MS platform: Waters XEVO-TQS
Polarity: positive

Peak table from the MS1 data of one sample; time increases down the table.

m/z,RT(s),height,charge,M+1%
117.589,523,1.1e7,-,-
797.772,523,9.2e6,-,-
666.561,523,8.2e6,-,-
540.215,523,7.0e6,-,-
117.525,523,6.9e6,-,-
652.160,523,6.7e6,-,-
534.775,523,6.4e6,-,-
402.412,523,6.3e6,-,-
138.903,523,6.0e6,-,-
608.253,523,5.9e6,-,-
139.031,523,5.1e6,-,-
534.903,523,5.0e6,-,-
710.149,526,1.5e7,-,-
489.587,526,1.5e7,-,-
709.829,526,1.3e7,-,-
709.637,526,1.2e7,-,-
445.744,526,1.1e7,-,-
753.672,526,9.6e6,-,-
584.379,526,7.7e6,-,-
357.929,526,7.1e6,-,-
608.125,526,6.7e6,-,-
584.123,526,6.6e6,-,-
496.180,526,6.3e6,-,-
606.077,526,6.2e6,-,-
607.869,526,5.4e6,-,-
798.092,529,9.7e6,-,-
577.466,529,9.5e6,-,-
584.315,529,7.3e6,-,-
518.325,529,7.0e6,-,-
578.682,529,6.3e6,-,-
666.881,529,6.2e6,-,-
607.997,529,6.2e6,-,-
563.833,529,6.1e6,-,-
628.350,529,5.9e6,-,-
445.488,529,5.7e6,-,-
489.779,533,1.6e7,-,-
445.936,533,1.3e7,-,-
446.128,533,1.3e7,-,-
446.000,533,1.2e7,-,-
534.391,533,1.2e7,-,-
797.964,533,1.0e7,-,-
797.900,533,9.7e6,-,-
584.059,533,7.1e6,-,-
667.009,533,7.0e6,-,-
578.810,533,6.8e6,-,-
563.961,533,6.5e6,-,-
797.516,533,5.7e6,-,-
490.611,533,5.2e6,-,-
489.651,536,1.4e7,-,-
666.433,536,1.1e7,-,-
798.220,536,1.0e7,-,-
666.497,536,9.1e6,-,-
540.151,536,7.6e6,-,-
490.483,536,7.0e6,-,-
357.993,536,6.7e6,-,-
540.279,536,6.5e6,-,-
489.459,536,6.0e6,-,-
652.096,536,5.8e6,-,-
755.016,536,5.0e6,-,-
562.233,539,7.4e6,-,-
750.920,539,6.3e6,-,-
358.249,539,6.0e6,-,-
518.198,539,6.0e6,-,-
750.536,539,5.6e6,-,-
651.776,539,5.3e6,-,-
753.544,542,7.4e6,-,-
358.057,542,6.0e6,-,-
446.320,545,9.7e6,-,-
750.664,545,5.8e6,-,-
562.169,548,7.8e6,-,-
240.351,552,7.6e6,-,-
686.147,558,1.6e7,-,-
686.211,558,1.4e7,-,-
686.275,558,1.3e7,-,-
683.203,558,1.3e7,-,-
686.915,558,1.2e7,-,-
686.723,558,1.1e7,-,-
686.595,558,1.1e7,-,-
686.339,558,1.1e7,-,-
798.348,558,9.0e6,-,-
686.787,558,8.9e6,-,-
686.403,558,8.9e6,-,-
761.865,561,1.0e7,-,-
487.795,561,1.0e7,-,-
798.540,561,8.5e6,-,-
761.225,564,1.5e7,-,-
761.801,564,1.2e7,-,-
516.597,564,1.1e7,-,-
761.353,564,1.1e7,-,-
798.860,564,1.0e7,-,-
798.924,564,1.0e7,-,-
798.412,564,9.5e6,-,-
798.796,564,9.3e6,-,-
798.284,564,9.3e6,-,-
761.737,564,8.9e6,-,-
542.455,567,1.1e7,-,-
516.661,567,8.4e6,-,-
542.263,571,1.5e7,-,-
834.639,571,1.4e7,-,-
834.767,571,1.4e7,-,-
